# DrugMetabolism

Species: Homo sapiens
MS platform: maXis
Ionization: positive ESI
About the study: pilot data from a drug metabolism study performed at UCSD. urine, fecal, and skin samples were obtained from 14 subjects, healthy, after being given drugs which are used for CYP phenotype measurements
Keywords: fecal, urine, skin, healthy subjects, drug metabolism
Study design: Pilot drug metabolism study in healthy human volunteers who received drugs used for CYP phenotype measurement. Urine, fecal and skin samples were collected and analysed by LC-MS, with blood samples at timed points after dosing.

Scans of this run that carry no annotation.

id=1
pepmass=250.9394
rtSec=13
# m/z	RelativeIntensity (%)
250.940	100.0
247.022	3.5
234.956	4.0
232.929	40.9
232.739	2.1
230.021	3.7
228.954	1.7
226.928	3.2
214.996	2.8
214.917	46.1
213.015	2.8
210.002	3.1
205.938	4.8
204.930	9.0
198.960	3.7
197.999	3.6
195.801	4.3
195.020	2.9
194.952	2.4
188.909	2.8
186.922	11.0
181.084	3.1
167.016	2.8
158.929	16.4
140.920	2.1
125.988	3.7

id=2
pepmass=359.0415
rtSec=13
# m/z	RelativeIntensity (%)
359.042	100.0
341.039	0.9
336.975	0.7
316.067	1.3
315.055	2.2
314.315	0.9
313.024	2.0
301.034	2.5
288.915	2.5
287.061	1.6
283.026	1.3
271.065	1.5
269.049	14.6
257.050	1.7
255.032	4.4
245.994	0.7
244.866	0.8
240.969	1.0
226.007	1.3
220.929	1.0
204.024	2.5
200.995	0.8
199.990	3.2
187.051	0.7
146.025	1.4
132.007	0.9
112.899	1.0
96.922	0.8

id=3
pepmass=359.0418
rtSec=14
# m/z	RelativeIntensity (%)
359.040	100.0
341.014	1.9
315.047	2.7
313.022	1.2
302.041	2.4
301.036	9.4
287.058	6.3
270.051	2.6
269.047	22.3
257.044	3.9
255.032	5.9
246.095	1.3
244.867	1.8
243.031	1.7
232.902	2.5
226.005	1.4
205.024	2.4
204.023	1.7
199.988	5.9
186.910	1.9
182.084	1.1
174.012	1.1
164.914	2.0
160.035	1.6
132.005	1.6
104.993	1.6
98.918	1.4
96.924	2.3

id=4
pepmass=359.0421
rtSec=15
# m/z	RelativeIntensity (%)
359.043	100.0
357.025	0.9
337.030	1.1
315.058	2.8
302.039	1.0
301.036	7.8
287.059	3.5
271.050	1.1
270.051	2.2
269.048	19.7
257.045	1.5
256.033	1.4
255.040	1.0
244.871	1.0
243.032	1.4
240.021	0.9
239.016	1.2
226.008	0.9
219.925	0.9
204.024	4.4
199.988	2.6
191.042	1.3
186.913	1.1
176.000	1.0
175.047	1.7
166.096	1.1
146.019	1.6
96.921	2.4

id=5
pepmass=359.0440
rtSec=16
# m/z	RelativeIntensity (%)
359.044	100.0
341.040	2.8
317.064	1.0
315.054	3.0
302.062	1.1
301.947	1.1
301.036	12.2
287.070	1.6
270.046	1.6
269.048	24.5
268.999	1.1
255.027	2.9
244.038	1.1
226.009	2.4
221.107	1.1
204.025	4.7
200.990	1.8
199.991	5.5
191.039	1.6
189.056	1.6
187.057	1.3
186.992	1.0
178.015	1.3
146.023	1.0
135.002	1.1
132.003	5.9
126.974	1.4
112.901	1.6

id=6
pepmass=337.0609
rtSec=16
# m/z	RelativeIntensity (%)
337.062	100.0
298.998	0.7
293.075	1.0
291.042	1.0
283.073	0.8
280.060	0.8
279.057	11.6
277.046	0.8
275.065	1.0
261.044	0.7
261.003	0.7
247.068	2.5
234.057	0.8
233.051	3.2
222.035	0.9
221.088	1.5
217.055	1.3
205.026	1.1
204.025	9.6
203.982	0.9
203.076	6.4
190.007	0.7
178.008	1.5
175.042	1.4
146.023	1.9
138.052	1.1
132.003	2.4
90.976	1.0

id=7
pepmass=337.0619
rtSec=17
# m/z	RelativeIntensity (%)
337.062	100.0
293.076	1.6
280.061	1.7
279.056	8.9
278.048	0.7
277.038	0.7
261.050	1.5
248.065	0.7
247.063	2.7
235.069	1.0
234.055	0.7
233.051	5.4
221.091	1.5
221.053	1.3
217.058	1.3
205.025	1.1
204.026	12.7
203.078	6.3
190.014	0.7
182.044	0.8
178.009	5.5
177.056	1.0
175.045	1.8
160.035	1.1
158.923	0.7
146.021	2.1
138.055	1.7
132.004	2.1

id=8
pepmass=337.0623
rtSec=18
# m/z	RelativeIntensity (%)
337.063	100.0
309.055	0.9
293.069	1.1
279.056	11.3
277.039	0.5
261.047	1.4
247.066	5.0
233.050	2.9
223.093	0.7
221.089	1.0
221.054	0.6
217.056	2.6
204.025	14.2
203.079	5.7
178.014	0.9
175.046	2.2
174.016	0.6
172.983	0.8
160.033	1.2
146.022	2.4
138.055	1.4
132.005	3.0

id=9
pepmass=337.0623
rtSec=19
# m/z	RelativeIntensity (%)
337.062	100.0
293.072	1.6
291.053	1.3
280.059	1.7
279.056	8.4
266.074	0.7
261.045	0.8
247.065	1.3
235.067	1.3
233.049	2.6
221.089	1.0
221.052	1.0
217.057	1.5
205.031	0.5
204.086	0.6
204.026	13.5
204.000	0.5
203.079	4.8
182.041	0.9
178.008	1.5
176.034	0.7
175.049	2.7
160.036	0.6
146.023	1.4
139.056	0.7
138.054	1.9
132.005	2.1

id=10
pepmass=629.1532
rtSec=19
# m/z	RelativeIntensity (%)
629.151	7.8
339.065	2.4
338.064	12.0
337.062	100.0
315.080	12.3

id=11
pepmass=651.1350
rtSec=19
# m/z	RelativeIntensity (%)
651.138	32.5
360.042	5.9
359.043	80.5
337.059	2.3
317.082	2.8
316.086	12.0
315.080	100.0
301.036	2.1
287.057	2.2
269.048	5.9
199.991	2.0

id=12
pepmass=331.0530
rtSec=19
# m/z	RelativeIntensity (%)
331.053	100.0
328.088	2.8
309.056	1.4
306.065	2.8
305.065	12.6
290.041	1.5
289.093	1.3
287.057	14.2
279.090	2.3
271.019	1.5
269.044	3.0
261.076	1.5
257.029	1.9
243.064	8.9
225.054	7.6
219.070	1.4
217.082	2.0
208.049	1.7
201.054	1.3
199.047	1.8
196.030	1.5
195.041	1.4
183.046	4.6
179.045	1.3
154.023	1.5
150.060	1.4
121.008	1.5
112.008	1.5

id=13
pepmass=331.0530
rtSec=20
# m/z	RelativeIntensity (%)
331.052	100.0
312.670	1.7
306.069	5.1
305.065	17.3
288.058	3.3
287.054	15.3
271.019	1.7
270.929	1.7
269.048	4.3
262.089	2.0
261.077	6.1
257.039	1.7
256.974	3.6
251.032	2.0
243.064	10.1
243.020	2.4
225.053	7.1
215.069	1.9
211.020	2.7
207.044	2.7
205.055	2.3
199.078	2.1
197.057	2.3
195.039	3.4
183.045	2.0
182.011	1.7
172.031	1.9
150.056	5.0

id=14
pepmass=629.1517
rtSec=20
# m/z	RelativeIntensity (%)
629.157	8.1
339.068	3.3
338.065	14.6
337.062	100.0
315.079	14.0

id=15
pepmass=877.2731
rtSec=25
# m/z	RelativeIntensity (%)
683.072	2.0
645.147	2.1
315.084	11.5
295.104	2.7
294.099	11.9
293.099	100.0
160.059	6.0

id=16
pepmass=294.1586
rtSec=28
# m/z	RelativeIntensity (%)
247.093	3.8
161.065	6.9
160.061	100.0
132.067	30.6
114.057	2.9

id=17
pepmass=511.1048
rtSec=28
# m/z	RelativeIntensity (%)
480.864	5.3
472.996	5.9
376.017	5.7
372.073	3.6
359.056	5.9
349.056	25.7
340.045	6.1
337.063	3.2
334.085	5.7
333.051	9.3
332.048	8.4
331.044	100.0
331.000	11.1
305.061	5.3
300.028	7.8
289.030	4.3
288.973	3.9
288.062	3.9
287.052	13.5
271.020	5.9
269.041	9.4
243.066	4.8
225.056	9.1
215.069	5.2
207.043	11.1
203.955	4.3
176.066	4.8
160.064	5.9

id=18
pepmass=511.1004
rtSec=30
# m/z	RelativeIntensity (%)
472.952	5.5
463.934	4.9
406.936	4.2
353.982	4.6
349.056	24.3
332.050	15.0
331.044	100.0
329.657	6.3
317.064	4.6
313.031	4.9
305.065	8.3
293.108	8.5
287.054	20.9
273.962	6.8
271.028	7.0
269.038	6.6
243.065	10.2
225.056	4.4
164.921	7.0

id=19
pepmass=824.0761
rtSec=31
# m/z	RelativeIntensity (%)
787.955	6.8
761.031	7.1
738.922	11.7
734.956	9.4
727.102	10.1
715.073	9.4
714.088	8.8
696.043	14.3
695.102	10.1
651.161	8.8
647.858	12.7
646.106	9.1
645.106	8.8
644.011	87.4
624.992	10.4
623.135	7.8
590.503	11.7
588.066	7.5
406.737	6.8
337.059	12.0
331.050	9.7
316.090	10.4
315.081	100.0
293.099	13.6
290.918	9.1
222.074	13.6
203.050	14.0
203.020	9.1

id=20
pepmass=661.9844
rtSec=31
# m/z	RelativeIntensity (%)
659.979	15.4
622.026	21.1
612.063	7.7
572.961	14.2
563.137	6.2
546.055	10.4
540.011	7.7
528.034	6.5
498.941	7.4
488.037	11.0
481.054	10.1
464.090	6.8
456.026	6.5
397.993	8.0
376.001	7.7
375.013	15.4
369.013	7.4
368.977	5.9
359.045	21.7
349.048	5.3
344.129	6.8
343.018	8.9
337.042	12.2
317.076	6.8
315.077	100.0
257.078	9.2
223.019	7.7
203.056	12.2

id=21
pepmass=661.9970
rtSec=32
# m/z	RelativeIntensity (%)
659.988	74.7
626.604	20.2
622.026	50.5
558.003	33.3
546.062	19.2
539.996	16.2
531.096	31.3
527.096	22.2
502.072	32.3
500.997	21.2
484.035	24.2
459.021	37.4
388.007	29.3
381.023	17.2
375.029	41.4
369.000	33.3
359.050	26.3
337.106	23.2
331.049	43.4
316.134	36.4
315.086	100.0
291.164	38.4
258.885	18.2
203.068	26.3

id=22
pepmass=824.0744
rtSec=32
# m/z	RelativeIntensity (%)
733.539	9.0
727.052	4.1
719.495	4.6
714.406	3.9
711.044	3.9
695.121	4.8
651.165	5.2
647.112	5.0
645.012	13.6
644.012	100.0
632.934	4.1
631.918	6.8
626.062	7.0
622.981	5.3
535.177	5.9
530.177	4.8
506.000	7.0
474.975	4.8
414.976	6.6
407.960	7.0
316.089	7.4
315.083	46.9
204.059	8.7
203.053	32.7
203.005	6.3
201.111	4.8
147.077	12.0
135.004	5.7

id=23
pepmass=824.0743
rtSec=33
# m/z	RelativeIntensity (%)
786.978	5.6
780.086	6.8
752.939	3.6
679.080	6.4
667.020	7.2
651.119	5.0
647.684	3.8
645.019	14.6
644.880	6.0
644.010	100.0
640.953	5.0
622.017	5.0
606.029	5.0
592.077	4.0
590.865	7.0
580.970	3.8
534.710	5.4
533.047	7.2
460.063	4.4
315.081	20.6
315.012	3.4
231.074	4.0
209.087	4.4
206.995	6.8
205.006	5.0
204.057	12.8
203.054	43.9
74.980	5.0

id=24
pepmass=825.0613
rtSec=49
# m/z	RelativeIntensity (%)
702.953	3.2
702.859	3.5
649.051	4.0
645.016	16.9
644.017	100.0
643.929	7.8
633.438	4.5
632.940	6.1
540.009	3.3
520.843	2.9
508.886	4.3
502.144	4.5
492.750	2.7
478.999	3.0
472.993	6.1
461.974	5.4
310.897	4.8
220.271	8.8
205.061	5.3
203.054	57.3
196.781	6.5
164.919	5.4

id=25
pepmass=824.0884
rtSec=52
# m/z	RelativeIntensity (%)
747.019	3.1
737.035	3.4
710.906	3.5
709.061	3.4
677.340	5.1
655.817	2.9
645.997	2.6
645.026	14.6
644.013	100.0
590.965	4.1
590.720	6.0
572.984	4.5
566.858	4.0
558.948	2.9
541.145	5.5
538.011	5.1
404.314	4.0
403.014	4.1
380.456	4.8
305.916	4.1
203.052	57.1
140.906	4.9

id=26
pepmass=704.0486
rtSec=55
# m/z	RelativeIntensity (%)
695.950	4.5
645.977	4.8
645.018	20.3
644.011	100.0
643.886	4.5
643.795	4.2
634.710	3.9
628.921	5.4
622.021	3.2
602.025	3.8
587.932	4.8
582.816	3.5
540.842	4.4
528.915	7.3
516.826	2.6
512.745	3.4
488.863	4.7
482.141	4.4
450.376	2.8
445.120	5.8
407.843	4.5
404.010	2.5
276.218	3.9
203.052	7.7
86.100	6.3

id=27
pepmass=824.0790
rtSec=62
# m/z	RelativeIntensity (%)
797.936	4.1
760.958	4.8
750.681	3.9
715.689	4.6
698.738	5.3
682.875	4.8
646.021	4.2
645.014	15.3
644.014	100.0
643.796	3.6
626.919	4.1
610.769	5.4
593.946	3.4
584.932	6.5
560.802	3.7
532.905	4.4
514.044	3.4
512.775	4.8
510.886	4.1
468.849	4.2
274.928	4.9
240.910	3.1
205.059	9.3
205.024	4.2
203.054	38.0
201.089	6.8
90.980	4.8

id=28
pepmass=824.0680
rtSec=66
# m/z	RelativeIntensity (%)
821.855	2.6
805.109	4.0
783.132	3.1
760.995	3.7
757.873	5.3
752.734	6.3
747.012	3.9
718.664	2.6
699.062	3.5
689.802	3.2
646.714	5.5
646.028	4.7
645.016	12.9
644.012	100.0
639.057	2.7
637.920	5.9
585.949	7.4
573.244	5.5
572.920	5.1
552.980	3.7
528.838	3.5
466.875	4.0
427.042	3.7
204.054	3.4
203.055	31.5

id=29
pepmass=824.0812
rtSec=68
# m/z	RelativeIntensity (%)
800.644	5.6
735.453	8.1
709.265	8.1
704.744	4.8
696.790	6.1
694.955	7.1
678.784	6.1
658.698	8.1
647.989	8.4
645.996	7.1
645.018	20.0
644.011	100.0
643.954	11.9
622.977	5.1
622.822	6.1
609.848	7.3
585.856	7.8
576.796	5.6
539.811	8.1
538.885	6.3
518.721	5.8
466.970	6.6
300.838	6.8
270.989	16.2
203.053	78.7
202.039	4.6
172.857	6.1

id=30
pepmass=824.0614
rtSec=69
# m/z	RelativeIntensity (%)
781.827	6.5
780.932	6.3
762.829	6.8
747.030	7.4
701.963	4.4
689.966	4.6
676.670	9.8
665.945	7.6
655.775	7.8
649.805	5.2
646.807	6.5
646.039	5.2
646.007	4.6
645.017	16.3
644.957	4.4
644.012	100.0
643.933	5.0
643.876	4.8
613.885	4.1
575.841	6.3
525.879	9.4
448.781	6.1
300.854	5.2
262.919	5.0
235.083	7.6
205.054	6.1
203.054	58.8
200.072	8.1

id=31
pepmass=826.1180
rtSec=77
# m/z	RelativeIntensity (%)
779.906	3.2
656.921	3.5
646.194	4.3
646.012	8.3
645.015	10.1
644.010	53.1
623.032	18.8
622.099	3.3
622.029	100.0
621.933	3.5
618.645	3.3
580.931	3.2
559.020	4.3
558.037	3.2
531.917	5.7
494.013	3.1
466.814	3.3
401.117	3.7
347.021	3.3
336.957	3.1
331.946	3.1
249.068	3.9
209.077	3.9
206.100	7.1
205.099	28.2
205.073	5.6
203.052	30.6
188.071	19.6

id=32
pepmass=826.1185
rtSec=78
# m/z	RelativeIntensity (%)
695.181	2.1
690.863	2.3
674.911	2.0
645.020	4.1
644.006	15.7
623.030	21.0
622.027	100.0
559.051	3.0
540.000	2.3
432.815	2.5
374.024	2.3
354.938	2.5
248.976	2.3
205.099	27.9
203.053	22.8
189.077	2.5
188.071	9.9
80.951	2.9

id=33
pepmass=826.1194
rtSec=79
# m/z	RelativeIntensity (%)
644.992	3.8
644.006	21.3
642.935	2.0
623.028	13.9
622.028	100.0
621.953	3.8
621.900	2.2
558.015	2.6
477.993	2.9
436.963	2.4
206.097	3.0
205.098	27.4
203.057	11.2
189.074	4.7
188.069	22.7
144.031	2.0
118.066	2.4

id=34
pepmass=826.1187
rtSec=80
# m/z	RelativeIntensity (%)
646.015	2.4
645.012	4.5
644.007	25.5
623.036	18.2
622.029	100.0
540.006	3.3
475.986	3.1
395.962	2.5
309.953	2.2
206.101	5.3
205.099	25.2
203.053	15.3
189.078	4.1
188.071	12.5
159.093	2.5
146.060	2.1

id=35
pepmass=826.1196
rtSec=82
# m/z	RelativeIntensity (%)
645.022	2.4
644.010	29.0
623.039	13.6
622.031	100.0
206.097	2.7
205.098	34.8
203.054	13.3
189.076	5.5
188.072	11.5
159.094	2.3

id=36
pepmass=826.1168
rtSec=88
# m/z	RelativeIntensity (%)
645.018	4.9
644.010	18.3
624.047	3.5
623.036	15.3
622.031	100.0
558.005	2.3
540.026	2.0
477.992	3.5
206.105	5.6
205.098	39.1
204.060	2.2
203.052	18.6
189.075	2.6
188.072	14.8

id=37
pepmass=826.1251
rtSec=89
# m/z	RelativeIntensity (%)
645.017	9.0
644.010	34.1
624.039	2.4
623.031	12.9
622.029	100.0
621.966	3.9
621.883	2.3
414.948	2.3
249.061	4.3
227.086	2.8
221.065	3.5
207.951	2.9
206.103	5.9
205.099	32.0
205.032	2.3
203.054	5.9
189.075	3.4
188.071	24.7

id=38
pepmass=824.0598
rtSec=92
# m/z	RelativeIntensity (%)
799.047	8.7
719.118	7.6
714.949	7.4
704.862	9.0
692.905	7.4
681.754	6.5
676.907	10.9
645.016	15.5
644.015	56.4
624.035	9.3
622.029	100.0
621.974	10.4
621.879	7.6
602.984	8.4
558.014	9.5
542.497	10.9
540.015	9.5
506.921	7.6
490.905	6.8
477.977	8.2
469.936	9.8
464.023	10.6
383.855	7.9
249.061	7.1
205.095	25.6
204.042	10.6
203.055	56.7
188.071	37.3

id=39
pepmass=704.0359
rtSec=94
# m/z	RelativeIntensity (%)
678.817	2.7
648.500	2.7
645.024	10.0
644.963	2.7
644.010	100.0
641.821	2.7
641.006	2.7
623.022	2.1
610.805	2.9
589.709	2.4
587.009	3.3
542.364	2.3
527.961	3.1
226.953	3.3

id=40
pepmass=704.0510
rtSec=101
# m/z	RelativeIntensity (%)
646.015	5.3
645.018	27.8
644.010	100.0
643.949	10.3
643.866	4.3
643.815	4.2
642.059	5.0
623.029	3.7
562.920	3.2
561.083	3.1
534.880	3.1
526.908	2.8
492.887	3.4
472.842	2.7
469.003	2.5
419.664	2.3
397.016	2.8
326.056	3.1
226.918	4.9
172.030	4.4
120.987	4.4

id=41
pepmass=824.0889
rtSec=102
# m/z	RelativeIntensity (%)
814.101	3.9
813.546	3.9
811.263	5.2
776.864	3.6
765.608	4.4
703.699	6.0
698.830	4.9
692.850	3.6
645.047	8.9
645.001	13.1
644.021	100.0
643.961	6.5
638.900	5.2
619.979	3.9
618.902	3.1
616.899	3.1
589.053	5.8
577.091	5.0
571.811	3.6
516.976	3.2
516.871	4.2
510.829	3.7
454.949	4.2
205.096	5.0
205.071	6.1
203.149	5.5
203.052	31.2
199.057	4.2

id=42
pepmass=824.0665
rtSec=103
# m/z	RelativeIntensity (%)
790.828	6.3
747.025	8.3
713.960	4.3
706.963	4.3
682.800	6.5
649.569	4.3
646.022	11.3
645.028	11.8
644.013	100.0
622.015	20.1
584.879	4.3
530.914	5.3
521.748	5.5
460.924	7.5
348.978	6.8
282.845	7.8
222.879	5.8
203.055	46.5
188.073	8.5

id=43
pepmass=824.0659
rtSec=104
# m/z	RelativeIntensity (%)
785.433	2.6
768.938	3.0
766.129	3.5
685.882	3.4
662.837	4.5
645.012	21.0
644.009	100.0
643.333	3.7
642.939	4.3
623.017	5.3
622.055	8.6
605.035	5.0
583.264	5.1
427.957	5.0
206.107	5.8
204.052	6.1
203.053	46.2
175.034	3.4
166.922	3.4

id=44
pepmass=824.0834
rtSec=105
# m/z	RelativeIntensity (%)
762.647	3.8
747.007	4.5
726.785	5.0
706.665	4.5
669.908	4.5
645.020	11.8
644.812	3.8
644.147	4.8
644.010	100.0
642.914	6.8
637.868	7.2
626.773	8.6
623.041	5.2
622.021	19.0
618.930	3.8
602.743	6.3
597.726	5.2
526.958	4.5
496.823	5.0
203.056	41.8
105.958	8.1

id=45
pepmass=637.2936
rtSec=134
# m/z	RelativeIntensity (%)
637.292	100.0
603.039	9.4
597.949	5.0
594.958	5.4
530.956	5.2
529.090	6.1
518.003	3.9
514.893	7.0
512.976	5.0
492.855	4.8
489.199	7.6
482.862	5.0
473.032	3.7
438.935	4.6
436.901	6.5
434.227	5.4
405.122	6.5
384.870	9.4
362.945	4.4
320.148	4.1
309.072	6.3
304.069	10.0
259.189	8.1
258.185	32.7
201.129	6.5
167.071	7.8

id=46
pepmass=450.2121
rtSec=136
# m/z	RelativeIntensity (%)
450.214	100.0
353.971	3.1
353.023	3.6
345.914	3.7
345.069	3.1
334.815	2.0
331.075	4.7
275.186	3.6
274.182	37.0
272.124	3.7
260.834	3.5
257.175	3.1
217.128	4.9
215.106	3.7
204.050	2.7
201.127	2.4
186.924	3.3

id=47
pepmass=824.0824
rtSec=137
# m/z	RelativeIntensity (%)
821.410	6.9
747.490	11.2
741.697	11.7
681.382	10.0
676.780	8.1
645.995	5.2
645.010	15.5
644.602	5.7
644.003	100.0
605.906	6.9
586.910	9.3
548.932	5.2
548.873	8.3
502.821	6.2
477.803	6.9
396.723	9.8
335.218	6.2
280.835	5.0
254.122	6.0
232.087	10.5
207.093	6.7
204.089	6.4
203.052	7.4
203.010	7.6
199.096	7.6
190.939	5.5
177.098	7.4
144.074	9.3

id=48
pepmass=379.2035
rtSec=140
# m/z	RelativeIntensity (%)
377.149	8.2
370.698	3.4
370.196	15.7
365.970	3.0
353.945	2.7
333.154	3.5
329.176	9.2
328.676	31.7
322.690	2.8
322.174	4.3
321.678	12.2
317.027	3.5
312.669	7.2
312.016	4.3
307.669	3.1
299.165	5.0
296.155	3.0
265.155	3.0
256.886	2.6
203.103	28.3
203.060	4.4
201.112	2.7
197.127	9.1
169.135	7.5
141.139	2.8
136.047	2.6
117.076	4.8
116.073	100.0

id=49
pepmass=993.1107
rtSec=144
# m/z	RelativeIntensity (%)
991.425	77.3
985.727	69.8
979.694	84.9
978.735	67.9
972.684	54.7
943.704	90.5
940.990	88.7
899.063	62.2
882.165	60.4
879.000	58.5
878.609	60.4
858.848	54.7
819.950	86.8
813.711	50.9
780.741	60.4
775.848	66.0
749.348	56.6
717.831	62.2
703.825	75.4
666.873	64.1
657.292	62.2
638.905	60.4
363.142	62.2
259.102	100.0
244.129	71.7
239.112	75.4
226.122	86.8
187.142	75.4

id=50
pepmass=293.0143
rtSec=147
# m/z	RelativeIntensity (%)
293.018	100.0
291.178	11.5
288.889	11.2
235.106	8.1
232.987	28.5
232.090	7.2
187.035	13.0
160.057	31.4
152.976	5.2
133.061	8.6
132.065	8.1
129.069	9.2
116.070	9.5

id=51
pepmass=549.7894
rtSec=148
# m/z	RelativeIntensity (%)
549.790	100.0
544.198	10.8
527.080	8.7
522.980	7.3
487.909	7.6
469.916	7.0
461.440	7.3
455.031	7.0
426.189	7.8
378.177	7.6
325.144	8.7
307.147	13.4
296.159	13.1
296.108	13.4
288.099	10.2
271.110	9.6
253.131	9.0
246.112	9.3
243.003	8.4
242.149	7.8
233.054	10.2
232.984	13.7
216.099	7.8
202.080	9.0
195.092	9.0
176.124	10.2
175.123	12.8
110.073	18.0
